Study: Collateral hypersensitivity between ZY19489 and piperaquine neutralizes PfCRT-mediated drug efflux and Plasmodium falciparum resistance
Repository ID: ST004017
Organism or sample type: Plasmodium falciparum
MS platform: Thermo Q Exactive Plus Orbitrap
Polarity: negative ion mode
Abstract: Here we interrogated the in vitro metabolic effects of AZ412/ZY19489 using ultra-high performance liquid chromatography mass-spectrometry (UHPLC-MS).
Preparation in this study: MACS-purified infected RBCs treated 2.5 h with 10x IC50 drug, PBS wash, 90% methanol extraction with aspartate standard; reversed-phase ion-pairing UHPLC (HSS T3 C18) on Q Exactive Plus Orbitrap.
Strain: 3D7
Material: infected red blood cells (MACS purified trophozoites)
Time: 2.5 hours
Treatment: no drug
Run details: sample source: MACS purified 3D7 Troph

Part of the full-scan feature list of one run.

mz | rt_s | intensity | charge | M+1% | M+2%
301.206 | 1208 | 3.1e5 | - | - | -
515.333 | 1208 | 2.5e5 | - | - | -
402.267 | 1208 | 1.4e5 | - | - | -
514.337 | 1208 | 1.1e5 | - | - | -
406.262 | 1208 | 1.0e5 | - | - | -
448.308 | 1208 | 9.0e4 | - | - | -
364.262 | 1208 | 7.4e4 | - | - | -
366.278 | 1208 | 7.1e4 | - | - | -
408.260 | 1208 | 6.3e4 | - | - | -
265.182 | 1209 | 2.6e5 | - | - | -
250.146 | 1209 | 2.4e5 | - | - | -
338.291 | 1209 | 1.7e5 | - | - | -
303.203 | 1209 | 1.1e5 | - | - | -
374.276 | 1209 | 7.0e4 | - | - | -
487.319 | 1209 | 5.9e4 | - | - | -
395.329 | 1209 | 5.9e4 | - | - | -
403.238 | 1209 | 2.7e5 | - | - | -
373.264 | 1209 | 2.5e5 | 1 | 22 | 29
390.249 | 1209 | 2.2e5 | - | - | -
413.267 | 1209 | 1.6e5 | - | - | -
480.419 | 1209 | 1.2e5 | - | - | -
346.242 | 1209 | 1.0e5 | - | - | -
389.253 | 1209 | 1.0e5 | - | - | -
373.245 | 1209 | 8.4e4 | - | - | -
294.172 | 1209 | 8.1e4 | - | - | -
498.291 | 1209 | 7.5e4 | - | - | -
339.303 | 1209 | 7.5e4 | - | - | -
417.254 | 1209 | 7.2e4 | - | - | -
447.337 | 1209 | 6.2e4 | - | - | -
347.235 | 1210 | 4.4e5 | 1 | 26 | -
430.366 | 1210 | 4.4e5 | 1 | 25 | -
371.249 | 1210 | 2.0e5 | - | - | -
304.170 | 1210 | 1.7e5 | - | - | -
385.345 | 1210 | 1.6e5 | - | - | -
351.207 | 1210 | 1.4e5 | - | - | -
616.546 | 1210 | 1.4e5 | - | - | -
567.440 | 1210 | 1.2e5 | - | - | -
376.251 | 1210 | 1.1e5 | - | - | -
654.545 | 1210 | 1.0e5 | - | - | -
375.251 | 1210 | 1.0e5 | - | - | -
255.197 | 1210 | 9.5e4 | - | - | -
276.198 | 1210 | 8.4e4 | - | - | -
269.196 | 1210 | 8.3e4 | - | - | -
447.288 | 1210 | 8.2e4 | - | - | -
644.962 | 1210 | 7.7e4 | - | - | -
405.236 | 1210 | 7.5e4 | - | - | -
491.314 | 1210 | 7.3e4 | - | - | -
416.303 | 1210 | 7.1e4 | - | - | -
410.348 | 1210 | 6.6e4 | - | - | -
513.392 | 1210 | 6.6e4 | - | - | -
415.300 | 1210 | 6.6e4 | - | - | -
306.167 | 1210 | 6.1e4 | - | - | -
279.209 | 1211 | 4.9e5 | - | - | -
335.272 | 1211 | 4.6e5 | 1 | 21 | -
370.345 | 1211 | 8.2e4 | - | - | -
317.141 | 1211 | 8.1e4 | - | - | -
425.260 | 1211 | 8.1e4 | - | - | -
565.424 | 1211 | 7.6e4 | - | - | -
391.298 | 1211 | 6.3e4 | - | - | -
430.282 | 1211 | 5.7e4 | - | - | -
455.314 | 1211 | 1.9e5 | 1 | 26 | -
258.198 | 1211 | 1.4e5 | - | - | -
344.201 | 1211 | 9.7e4 | - | - | -
484.450 | 1211 | 8.7e4 | - | - | -
466.375 | 1211 | 8.2e4 | - | - | -
257.177 | 1211 | 7.6e4 | - | - | -
362.231 | 1211 | 7.2e4 | - | - | -
436.320 | 1211 | 6.2e4 | - | - | -
372.288 | 1212 | 3.0e5 | - | - | -
331.217 | 1212 | 1.2e5 | - | - | -
420.325 | 1212 | 7.3e4 | - | - | -
351.303 | 1212 | 1.6e5 | - | - | -
295.240 | 1212 | 1.5e5 | - | - | -
342.266 | 1212 | 1.0e5 | - | - | -
321.204 | 1212 | 9.0e4 | - | - | -
426.299 | 1212 | 9.0e4 | - | - | -
356.265 | 1212 | 8.3e4 | - | - | -
331.233 | 1212 | 8.0e4 | - | - | -
280.212 | 1212 | 7.7e4 | - | - | -
349.287 | 1212 | 6.7e4 | - | - | -
568.508 | 1213 | 2.7e5 | 1 | 41 | -
334.217 | 1213 | 1.3e5 | - | - | -
327.266 | 1213 | 9.0e4 | - | - | -
489.276 | 1213 | 7.8e4 | - | - | -
496.414 | 1213 | 7.7e4 | - | - | -
495.382 | 1213 | 6.9e4 | - | - | -
432.277 | 1213 | 6.8e4 | - | - | -
372.277 | 1213 | 5.8e4 | - | - | -
288.219 | 1213 | 3.6e5 | 1 | 16 | -
335.235 | 1213 | 2.3e5 | 1 | 20 | -
263.166 | 1213 | 2.2e5 | - | - | -
389.292 | 1213 | 2.1e5 | - | - | -
431.293 | 1213 | 1.3e5 | - | - | -
455.278 | 1213 | 7.4e4 | - | - | -
441.272 | 1213 | 7.4e4 | - | - | -
523.377 | 1213 | 6.8e4 | - | - | -
440.278 | 1213 | 6.7e4 | - | - | -
495.309 | 1213 | 6.7e4 | - | - | -
511.377 | 1213 | 6.5e4 | - | - | -
273.227 | 1213 | 6.4e4 | - | - | -
428.278 | 1213 | 6.0e4 | - | - | -
365.282 | 1214 | 4.6e5 | 1 | 22 | -
403.256 | 1214 | 1.9e5 | - | - | -
413.199 | 1214 | 1.9e5 | - | - | -
571.168 | 1214 | 1.1e5 | - | - | -
265.201 | 1214 | 1.0e5 | - | - | -
363.244 | 1214 | 6.4e4 | - | - | -
301.251 | 1214 | 6.1e4 | - | - | -
493.403 | 1214 | 6.0e4 | - | - | -
457.403 | 1215 | 5.4e5 | 1 | 29 | -
320.201 | 1215 | 4.8e5 | - | - | -
479.387 | 1215 | 3.8e5 | 1 | 27 | -
326.199 | 1215 | 3.4e5 | 1 | 18 | -
433.347 | 1215 | 2.7e5 | 1 | 26 | -
322.198 | 1215 | 1.5e5 | - | - | -
368.201 | 1215 | 1.2e5 | - | - | -
337.228 | 1215 | 9.1e4 | - | - | -
350.218 | 1215 | 8.4e4 | - | - | -
432.351 | 1215 | 7.1e4 | - | - | -
261.198 | 1215 | 6.6e4 | - | - | -
472.414 | 1215 | 5.7e4 | - | - | -
338.272 | 1215 | 3.2e5 | 1 | 21 | -
451.320 | 1215 | 2.5e5 | 1 | 27 | -
265.193 | 1215 | 1.1e5 | - | - | -
481.366 | 1215 | 8.1e4 | - | - | -
352.265 | 1215 | 7.5e4 | - | - | -
383.265 | 1215 | 7.1e4 | - | - | -
578.419 | 1215 | 6.4e4 | - | - | -
349.222 | 1215 | 6.1e4 | - | - | -
294.209 | 1216 | 3.1e5 | - | - | -
334.288 | 1216 | 2.0e5 | - | - | -
380.293 | 1216 | 1.8e5 | - | - | -
556.471 | 1216 | 7.5e4 | - | - | -
358.240 | 1216 | 6.9e4 | - | - | -
276.055 | 1216 | 6.5e4 | - | - | -
448.309 | 1216 | 2.4e5 | 1 | 30 | -
373.236 | 1216 | 1.5e5 | - | - | -
294.245 | 1216 | 9.5e4 | - | - | -
367.214 | 1216 | 9.3e4 | - | - | -
415.269 | 1217 | 7.6e4 | - | - | -
346.217 | 1217 | 6.7e4 | - | - | -
443.270 | 1217 | 6.2e4 | - | - | -
296.224 | 1217 | 3.9e5 | 1 | 21 | -
453.299 | 1217 | 3.8e5 | 1 | 23 | -
281.224 | 1217 | 2.7e5 | - | - | -
313.215 | 1217 | 2.0e5 | - | - | -
329.282 | 1217 | 2.0e5 | - | - | -
416.265 | 1217 | 1.8e5 | - | - | -
349.192 | 1217 | 1.1e5 | - | - | -
429.254 | 1217 | 1.0e5 | - | - | -
313.240 | 1217 | 6.9e4 | - | - | -
422.340 | 1217 | 5.8e4 | - | - | -
464.303 | 1218 | 5.6e5 | 1 | 26 | 16
484.377 | 1218 | 4.8e5 | 1 | 29 | -
405.278 | 1218 | 2.5e5 | 1 | 32 | -
460.333 | 1218 | 2.5e5 | - | - | -
361.251 | 1218 | 2.4e5 | - | - | -
332.201 | 1218 | 2.0e5 | - | - | -
429.371 | 1218 | 1.8e5 | - | - | -
378.267 | 1218 | 1.4e5 | - | - | -
508.414 | 1218 | 1.1e5 | - | - | -
440.259 | 1218 | 1.0e5 | - | - | -
421.249 | 1218 | 8.0e4 | - | - | -
358.280 | 1218 | 7.9e4 | - | - | -
345.197 | 1218 | 7.5e4 | - | - | -
441.254 | 1218 | 7.5e4 | - | - | -
360.277 | 1218 | 7.4e4 | - | - | -
463.330 | 1218 | 7.1e4 | - | - | -
334.198 | 1218 | 6.8e4 | - | - | -
345.277 | 1218 | 6.7e4 | - | - | -
470.362 | 1218 | 6.2e4 | - | - | -
487.319 | 1218 | 5.8e4 | - | - | -
399.244 | 1218 | 5.8e4 | - | - | -
554.492 | 1219 | 1.8e5 | 1 | 38 | -
285.208 | 1219 | 1.6e5 | - | - | -
449.082 | 1219 | 1.2e5 | - | - | -
438.360 | 1219 | 1.0e5 | - | - | -
330.266 | 1219 | 9.0e4 | - | - | -
407.251 | 1219 | 8.6e4 | - | - | -
451.172 | 1219 | 7.6e4 | - | - | -
306.185 | 1219 | 7.4e4 | - | - | -
477.299 | 1219 | 7.4e4 | - | - | -
434.256 | 1219 | 7.3e4 | - | - | -
506.195 | 1219 | 6.9e4 | - | - | -
497.325 | 1219 | 5.9e4 | - | - | -
330.209 | 1219 | 5.9e4 | - | - | -
429.298 | 1219 | 5.0e5 | 1 | 22 | 10
465.371 | 1219 | 4.5e5 | 1 | 29 | -
412.272 | 1219 | 4.0e5 | 1 | 26 | -
405.254 | 1219 | 3.4e5 | - | - | -
434.293 | 1219 | 1.3e5 | - | - | -
388.228 | 1219 | 1.2e5 | - | - | -
343.298 | 1219 | 9.2e4 | - | - | -
475.235 | 1219 | 8.0e4 | - | - | -
403.262 | 1219 | 6.6e4 | - | - | -
350.283 | 1219 | 6.1e4 | - | - | -
286.240 | 1219 | 6.1e4 | - | - | -
459.204 | 1220 | 2.7e5 | 1 | 29 | -
449.175 | 1220 | 2.4e5 | - | - | -
277.229 | 1220 | 1.7e5 | - | - | -
390.267 | 1220 | 1.3e5 | - | - | -
356.201 | 1220 | 1.2e5 | - | - | -
446.293 | 1220 | 1.0e5 | - | - | -
396.325 | 1220 | 9.0e4 | - | - | -
359.272 | 1220 | 8.4e4 | - | - | -
470.398 | 1220 | 7.2e4 | - | - | -
408.296 | 1220 | 6.1e4 | - | - | -
408.277 | 1220 | 4.5e5 | 1 | 27 | -
349.251 | 1220 | 3.8e5 | 1 | 22 | -
377.295 | 1220 | 2.5e5 | - | - | -
386.304 | 1220 | 1.6e5 | - | - | -
630.562 | 1220 | 1.1e5 | - | - | -
386.212 | 1220 | 9.1e4 | - | - | -
351.239 | 1220 | 8.6e4 | - | - | -
399.252 | 1220 | 8.0e4 | - | - | -
414.243 | 1220 | 7.4e4 | - | - | -
379.292 | 1220 | 6.8e4 | - | - | -
387.324 | 1220 | 6.4e4 | - | - | -
375.261 | 1220 | 6.3e4 | - | - | -
486.429 | 1220 | 6.1e4 | - | - | -
468.346 | 1220 | 5.9e4 | - | - | -
302.190 | 1221 | 4.7e5 | 1 | 22 | 34
371.257 | 1221 | 4.6e5 | - | - | -
533.434 | 1221 | 8.7e4 | - | - | -
257.213 | 1221 | 8.5e4 | - | - | -
485.280 | 1221 | 7.5e4 | - | - | -
388.283 | 1221 | 7.1e4 | - | - | -
534.393 | 1221 | 6.8e4 | - | - | -
473.279 | 1221 | 6.3e4 | - | - | -
347.212 | 1221 | 1.7e5 | - | - | -
383.329 | 1221 | 1.2e5 | - | - | -
398.312 | 1221 | 1.0e5 | - | - | -
257.177 | 1221 | 6.7e4 | - | - | -
272.224 | 1222 | 3.6e5 | 1 | 15 | -
345.233 | 1222 | 3.2e5 | - | - | -
309.256 | 1222 | 2.7e5 | - | - | -
430.330 | 1222 | 2.3e5 | - | - | -
377.259 | 1222 | 2.2e5 | - | - | -
387.288 | 1222 | 1.9e5 | - | - | -
509.361 | 1222 | 1.8e5 | 1 | 31 | -
341.282 | 1222 | 1.5e5 | - | - | -
450.307 | 1222 | 1.3e5 | - | - | -
407.282 | 1222 | 1.1e5 | - | - | -
401.267 | 1222 | 1.1e5 | - | - | -
347.230 | 1222 | 1.1e5 | - | - | -
426.243 | 1222 | 1.1e5 | - | - | -
497.398 | 1222 | 8.2e4 | - | - | -
268.156 | 1222 | 7.9e4 | - | - | -
410.377 | 1222 | 7.9e4 | - | - | -
331.240 | 1222 | 6.9e4 | - | - | -
347.248 | 1222 | 6.8e4 | - | - | -
349.228 | 1222 | 6.8e4 | - | - | -
400.283 | 1222 | 6.7e4 | - | - | -
442.302 | 1222 | 6.7e4 | - | - | -
379.256 | 1222 | 6.2e4 | - | - | -
439.275 | 1223 | 4.9e5 | 1 | 27 | 32
416.278 | 1223 | 2.8e5 | - | - | -
255.209 | 1223 | 1.8e5 | - | - | -
461.304 | 1223 | 1.8e5 | 1 | 36 | -
485.234 | 1223 | 1.7e5 | - | - | -
424.272 | 1223 | 1.6e5 | - | - | -
537.429 | 1223 | 1.6e5 | - | - | -
347.272 | 1223 | 1.6e5 | - | - | -
417.254 | 1223 | 1.2e5 | - | - | -
308.201 | 1223 | 1.1e5 | - | - | -
580.435 | 1223 | 8.8e4 | - | - | -
300.238 | 1223 | 8.8e4 | - | - | -
382.281 | 1223 | 8.4e4 | - | - | -
381.241 | 1223 | 7.9e4 | - | - | -
471.265 | 1223 | 7.3e4 | - | - | -
346.204 | 1223 | 7.2e4 | - | - | -
371.249 | 1223 | 7.2e4 | - | - | -
419.270 | 1223 | 7.2e4 | - | - | -
509.325 | 1223 | 6.4e4 | - | - | -
443.387 | 1224 | 2.7e5 | 1 | 30 | -
420.265 | 1224 | 1.3e5 | - | - | -
418.294 | 1224 | 9.9e4 | - | - | -
333.256 | 1224 | 9.4e4 | - | - | -
456.354 | 1224 | 5.7e4 | - | - | -
376.233 | 1224 | 6.0e5 | 1 | 13 | -
375.237 | 1224 | 2.7e5 | - | - | -
305.177 | 1224 | 2.4e5 | - | - | -
529.349 | 1224 | 1.5e5 | - | - | -
445.322 | 1224 | 1.5e5 | - | - | -
444.310 | 1224 | 1.4e5 | - | - | -
619.438 | 1224 | 1.2e5 | - | - | -
384.233 | 1224 | 1.1e5 | - | - | -
624.498 | 1224 | 1.1e5 | - | - | -
417.290 | 1224 | 9.3e4 | - | - | -
505.330 | 1224 | 9.2e4 | - | - | -
360.220 | 1224 | 7.4e4 | - | - | -
352.212 | 1224 | 6.9e4 | - | - | -
334.240 | 1225 | 5.7e5 | 1 | 20 | -
370.273 | 1225 | 1.5e5 | - | - | -
277.182 | 1225 | 9.6e4 | - | - | -
528.353 | 1225 | 7.3e4 | - | - | -
459.289 | 1225 | 6.2e4 | - | - | -
554.528 | 1226 | 2.7e5 | 1 | 34 | -
398.256 | 1226 | 2.0e5 | - | - | -
323.272 | 1226 | 1.6e5 | - | - | -
416.303 | 1226 | 1.6e5 | - | - | -
429.327 | 1226 | 1.6e5 | - | - | -
336.303 | 1226 | 1.5e5 | - | - | -
410.304 | 1226 | 1.2e5 | - | - | -
418.244 | 1226 | 9.2e4 | - | - | -
348.196 | 1226 | 7.6e4 | - | - | -
440.359 | 1226 | 6.3e4 | - | - | -
466.319 | 1226 | 5.8e4 | - | - | -
397.272 | 1226 | 5.2e5 | - | - | -
346.261 | 1226 | 4.8e5 | 1 | 20 | 14
353.319 | 1226 | 3.9e5 | 1 | 22 | -
288.219 | 1226 | 3.1e5 | - | - | -
344.265 | 1226 | 2.6e5 | - | - | -
307.160 | 1226 | 1.9e5 | - | - | -
441.371 | 1226 | 1.9e5 | - | - | -
494.398 | 1226 | 1.7e5 | 1 | 29 | -
457.292 | 1226 | 1.1e5 | - | - | -
414.335 | 1226 | 1.0e5 | - | - | -
433.249 | 1226 | 7.9e4 | - | - | -
262.182 | 1227 | 4.3e5 | 1 | 19 | -
466.367 | 1227 | 3.4e5 | 1 | 23 | -
422.293 | 1227 | 1.5e5 | - | - | -
320.183 | 1227 | 9.5e4 | - | - | -
442.330 | 1227 | 6.3e4 | - | - | -
479.314 | 1227 | 4.9e5 | 1 | 27 | -
415.356 | 1227 | 3.6e5 | 1 | 23 | -
392.246 | 1227 | 3.1e5 | 1 | 28 | -
333.233 | 1227 | 2.8e5 | - | - | -
335.230 | 1227 | 8.7e4 | - | - | -
373.235 | 1227 | 6.5e4 | - | - | -
422.340 | 1227 | 6.2e4 | - | - | -
417.326 | 1227 | 5.8e4 | - | - | -
375.243 | 1228 | 4.5e5 | 1 | 18 | 34
417.298 | 1228 | 1.1e5 | - | - | -
279.245 | 1228 | 7.9e4 | - | - | -
525.429 | 1228 | 7.6e4 | - | - | -
336.256 | 1228 | 2.3e5 | - | - | -
457.330 | 1228 | 2.1e5 | - | - | -
291.180 | 1228 | 9.4e4 | - | - | -
400.272 | 1228 | 8.3e4 | - | - | -
386.276 | 1228 | 8.0e4 | - | - | -
381.314 | 1228 | 7.7e4 | - | - | -
460.291 | 1228 | 6.3e4 | - | - | -
540.476 | 1228 | 6.3e4 | - | - | -
410.377 | 1228 | 6.0e4 | - | - | -
405.291 | 1228 | 5.9e4 | - | - | -
465.299 | 1229 | 4.9e5 | 1 | 25 | -
441.291 | 1229 | 1.3e5 | - | - | -
508.413 | 1229 | 1.0e5 | - | - | -
441.254 | 1229 | 9.5e4 | - | - | -
364.262 | 1229 | 7.9e4 | - | - | -
482.314 | 1229 | 6.2e4 | - | - | -
320.224 | 1230 | 4.1e5 | 1 | 22 | -
408.260 | 1230 | 1.6e5 | - | - | -
384.277 | 1230 | 1.6e5 | - | - | -
369.314 | 1230 | 1.1e5 | - | - | -
460.370 | 1230 | 1.0e5 | - | - | -
407.264 | 1230 | 8.6e4 | - | - | -
350.254 | 1230 | 7.4e4 | - | - | -
437.340 | 1230 | 3.5e5 | 1 | 25 | -
405.315 | 1230 | 3.4e5 | 1 | 17 | -
315.255 | 1230 | 1.0e5 | - | - | -
485.223 | 1230 | 7.2e4 | - | - | -
449.340 | 1231 | 1.2e5 | - | - | -
390.340 | 1231 | 1.0e5 | - | - | -
470.398 | 1231 | 8.4e4 | - | - | -
402.267 | 1231 | 8.3e4 | - | - | -
404.319 | 1231 | 6.4e4 | - | - | -
426.243 | 1231 | 5.8e4 | - | - | -
528.476 | 1231 | 5.7e4 | - | - | -
332.225 | 1231 | 4.3e5 | 1 | 23 | -
446.276 | 1231 | 3.5e5 | - | - | -
298.240 | 1231 | 2.4e5 | - | - | -
467.387 | 1231 | 1.6e5 | - | - | -
445.279 | 1231 | 1.5e5 | - | - | -
410.366 | 1231 | 9.9e4 | - | - | -
458.406 | 1231 | 9.8e4 | - | - | -
433.358 | 1231 | 8.6e4 | - | - | -
321.220 | 1231 | 7.2e4 | - | - | -
257.213 | 1231 | 6.4e4 | - | - | -
379.275 | 1231 | 6.0e4 | - | - | -
404.282 | 1232 | 4.5e5 | 1 | 28 | -
440.259 | 1232 | 2.7e5 | 1 | 37 | 39
374.235 | 1232 | 1.7e5 | - | - | -
491.351 | 1232 | 1.3e5 | - | - | -
254.177 | 1232 | 1.1e5 | - | - | -
442.294 | 1232 | 6.6e4 | - | - | -
404.223 | 1232 | 6.4e4 | - | - | -
391.298 | 1232 | 6.1e4 | - | - | -
424.345 | 1232 | 5.3e5 | 1 | 26 | 59
423.288 | 1232 | 2.8e5 | 1 | 25 | -
375.280 | 1232 | 9.1e4 | - | - | -
369.249 | 1232 | 9.0e4 | - | - | -
391.262 | 1232 | 6.6e4 | - | - | -
523.377 | 1233 | 6.2e5 | 1 | 30 | -
326.199 | 1233 | 2.1e5 | - | - | -
362.235 | 1233 | 2.0e5 | - | - | -
537.393 | 1233 | 1.4e5 | - | - | -
475.320 | 1233 | 1.2e5 | - | - | -
443.270 | 1233 | 6.8e4 | - | - | -
